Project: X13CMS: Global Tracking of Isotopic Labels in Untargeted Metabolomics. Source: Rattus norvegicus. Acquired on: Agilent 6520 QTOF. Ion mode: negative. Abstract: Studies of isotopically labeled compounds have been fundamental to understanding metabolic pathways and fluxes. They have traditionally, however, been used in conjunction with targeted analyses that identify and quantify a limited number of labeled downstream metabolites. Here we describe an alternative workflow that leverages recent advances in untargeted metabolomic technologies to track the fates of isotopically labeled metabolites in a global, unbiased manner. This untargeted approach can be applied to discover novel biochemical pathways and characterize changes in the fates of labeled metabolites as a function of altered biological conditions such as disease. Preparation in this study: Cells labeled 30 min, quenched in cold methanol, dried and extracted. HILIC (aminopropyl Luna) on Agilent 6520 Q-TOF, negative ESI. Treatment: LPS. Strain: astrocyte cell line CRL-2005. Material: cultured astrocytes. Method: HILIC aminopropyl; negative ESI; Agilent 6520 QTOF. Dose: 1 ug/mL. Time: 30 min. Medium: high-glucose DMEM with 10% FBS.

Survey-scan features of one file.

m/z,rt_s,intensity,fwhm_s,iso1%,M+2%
247.049,709,2.5e3,13,-,-
313.117,709,2.5e3,11,-,-
231.047,709,2.3e3,22,-,-
336.109,710,3.5e3,28,-,-
243.053,710,2.9e3,46,-,-
123.047,710,2.3e3,162,-,-
232.033,711,3.8e3,38,-,-
506.133,711,2.5e3,18,-,-
266.012,712,4.5e3,42,-,-
188.034,713,1.0e4,57,-,-
346.074,713,4.1e3,34,-,-
320.076,714,5.0e3,35,-,-
350.086,715,7.3e3,25,-,-
289.103,715,3.2e3,57,-,-
245.030,716,3.6e3,24,-,-
576.160,716,2.2e3,26,-,-
490.110,717,3.3e3,22,-,-
331.103,717,3.0e3,23,-,-
261.047,718,3.7e3,8,-,-
265.121,718,3.3e3,28,-,-
567.125,718,2.6e3,22,-,-
100.040,719,8.0e3,48,-,-
310.140,719,4.2e3,7,-,-
270.206,719,2.3e3,34,-,-
118.069,719,5.2e3,19,-,-
313.120,719,2.4e3,15,-,-
390.143,720,7.9e3,50,-,-
396.094,720,7.8e3,45,-,-
322.007,720,4.6e3,36,-,-
323.101,720,3.5e3,40,-,-
48.993,720,2.3e3,33,-,-
334.125,721,1.0e4,30,-,-
321.073,722,4.6e3,51,-,-
247.106,722,2.4e3,23,-,-
327.116,722,2.4e3,5,-,-
545.145,723,5.4e3,29,37,-
376.127,723,5.3e3,9,31,-
300.079,723,3.2e3,8,-,-
343.143,723,3.1e3,43,-,-
229.147,723,3.0e3,36,-,-
128.035,724,2.3e3,43,-,-
246.025,725,3.4e3,36,-,-
515.181,725,2.4e3,35,-,-
622.163,725,2.4e3,31,-,-
286.099,726,4.6e3,266,-,-
167.054,726,3.7e3,22,-,-
362.111,726,3.5e3,8,-,-
290.067,726,2.6e3,31,-,-
352.065,727,6.1e3,38,30,-
600.181,727,6.1e3,32,43,-
331.105,727,2.5e3,12,-,-
320.158,728,5.6e3,39,-,-
488.177,728,4.3e3,141,-,-
306.063,728,4.0e3,34,-,-
247.044,728,2.9e3,19,-,-
677.201,728,2.4e3,33,-,-
656.223,729,5.2e3,25,-,-
385.149,729,4.6e3,45,-,-
362.109,729,3.6e3,30,-,-
368.157,729,3.6e3,43,-,-
533.181,729,3.4e3,44,-,-
284.080,729,2.5e3,26,-,-
315.092,730,5.0e3,49,-,-
532.132,730,2.9e3,25,-,-
288.094,730,2.8e3,7,-,-
513.161,730,2.5e3,31,-,-
300.076,731,3.4e3,8,-,-
406.128,731,2.9e3,67,-,-
460.146,732,4.8e3,75,44,-
261.043,732,4.1e3,27,-,-
401.118,732,3.4e3,42,-,-
513.166,732,2.4e3,22,-,-
315.171,733,7.2e3,32,22,-
445.128,733,4.2e3,34,-,-
339.118,733,3.7e3,27,-,-
519.177,733,2.6e3,89,-,-
881.289,734,4.2e3,22,54,-
361.105,734,8.8e3,25,-,-
451.132,734,6.7e3,35,-,-
376.130,734,5.0e3,15,-,-
587.172,734,5.0e3,24,42,-
92.034,734,4.8e3,215,-,-
391.140,734,2.6e3,38,-,-
389.162,735,5.3e3,38,-,-
377.051,735,3.2e3,38,-,-
170.998,735,2.6e3,21,-,-
671.194,736,2.2e3,21,-,-
297.120,738,5.8e3,12,-,-
505.150,738,4.1e3,30,40,21
416.151,738,3.3e3,39,-,-
142.064,738,3.0e3,40,-,-
247.046,738,2.4e3,24,-,-
786.288,740,3.5e3,22,-,-
166.066,740,2.3e3,19,-,-
405.125,742,1.1e4,65,-,-
226.068,742,3.8e3,78,-,-
279.227,742,2.5e3,12,-,-
201.101,745,5.8e3,38,-,-
491.149,745,2.2e3,35,-,-
288.083,746,3.1e3,18,-,-
808.269,746,2.8e3,25,-,-
372.106,746,2.3e3,20,-,-
156.001,747,6.0e3,439,-,-
514.157,747,2.3e3,31,-,-
582.200,748,6.6e3,30,40,-
560.218,749,5.1e3,31,-,-
300.074,750,3.0e3,12,-,-
527.163,750,3.9e3,32,-,-
215.136,750,3.4e3,29,-,-
245.094,750,2.2e3,39,-,-
136.044,751,3.3e3,22,-,-
376.142,751,3.2e3,7,-,-
321.085,752,3.2e3,24,-,-
246.071,752,3.0e3,40,-,-
288.085,752,2.7e3,15,-,-
735.252,752,2.5e3,24,-,-
269.124,753,3.4e3,14,-,-
713.268,753,3.1e3,27,46,-
378.114,754,5.0e3,26,-,-
294.098,754,2.4e3,52,-,-
372.112,755,3.9e3,20,-,-
376.148,755,2.8e3,22,-,-
234.062,755,2.2e3,7,-,-
143.105,756,3.3e3,60,-,-
176.982,758,2.3e3,38,-,-
272.085,758,2.3e3,45,-,-
371.057,758,2.3e3,8,-,-
355.066,759,8.4e3,23,-,-
260.984,759,3.5e3,8,-,-
234.067,759,2.5e3,48,-,-
302.095,759,2.4e3,38,-,-
91.055,760,5.1e3,29,-,-
284.112,761,4.3e3,8,-,-
510.184,761,2.4e3,27,-,-
389.154,761,2.2e3,7,-,-
271.084,762,8.8e3,467,-,-
245.026,763,2.8e3,10,-,-
144.991,763,2.5e3,62,-,-
350.089,764,6.5e3,70,-,-
224.064,764,2.4e3,47,-,-
362.116,764,2.2e3,15,-,-
509.180,765,8.4e3,37,-,-
269.120,765,5.0e3,78,-,-
545.239,765,3.1e3,4,-,-
531.176,765,2.5e3,60,-,-
178.035,765,2.3e3,7,-,-
335.149,765,7.0e3,49,-,-
318.117,766,4.4e3,52,-,-
378.123,766,4.4e3,5,-,-
454.144,766,4.0e3,25,26,-
662.231,766,3.0e3,35,40,-
640.249,767,4.1e3,43,36,-
465.217,769,8.3e3,61,-,-
317.121,769,4.3e3,48,-,-
618.267,770,5.0e3,55,37,-
263.042,770,4.2e3,38,-,-
98.060,770,2.5e3,29,-,-
771.317,771,3.0e3,52,46,-
366.119,774,2.2e3,46,-,-
236.088,775,4.6e3,24,-,-
101.058,778,4.6e3,33,-,-
749.335,778,3.6e3,57,42,-
258.979,778,2.6e3,10,-,-
363.094,778,2.4e3,15,-,-
245.023,778,2.2e3,31,-,-
235.073,779,7.8e3,53,-,-
374.130,779,7.3e3,25,-,-
378.143,780,5.2e3,17,-,-
385.142,780,3.9e3,20,-,-
221.011,780,3.6e3,28,-,-
418.141,780,3.5e3,24,32,-
394.108,780,3.9e3,14,29,-
404.134,782,8.4e3,22,-,-
394.110,782,3.5e3,13,31,-
217.030,783,5.3e3,8,-,-
498.166,783,4.4e3,23,-,-
607.244,783,2.8e3,16,36,-
575.208,783,2.3e3,22,-,-
534.178,784,3.2e3,22,31,-
263.046,786,3.7e3,8,-,-
301.151,786,3.1e3,19,-,-
241.215,786,2.8e3,222,-,-
202.108,787,4.3e3,34,-,-
738.315,787,2.6e3,22,46,-
219.072,787,2.5e3,22,-,-
118.052,788,2.7e3,13,-,-
324.133,788,2.6e3,17,-,-
466.220,788,2.5e3,59,-,-
226.057,789,3.1e3,21,-,-
727.354,789,2.9e3,53,52,-
297.134,790,5.7e3,70,-,-
157.121,791,2.5e3,205,-,-
291.103,793,2.3e3,19,-,-
355.103,794,3.8e3,57,-,-
263.050,794,3.7e3,8,-,-
162.045,794,3.2e3,38,-,-
172.097,794,2.3e3,23,-,-
338.142,795,4.1e3,32,-,-
415.165,795,2.6e3,17,-,-
350.096,795,2.5e3,12,-,-
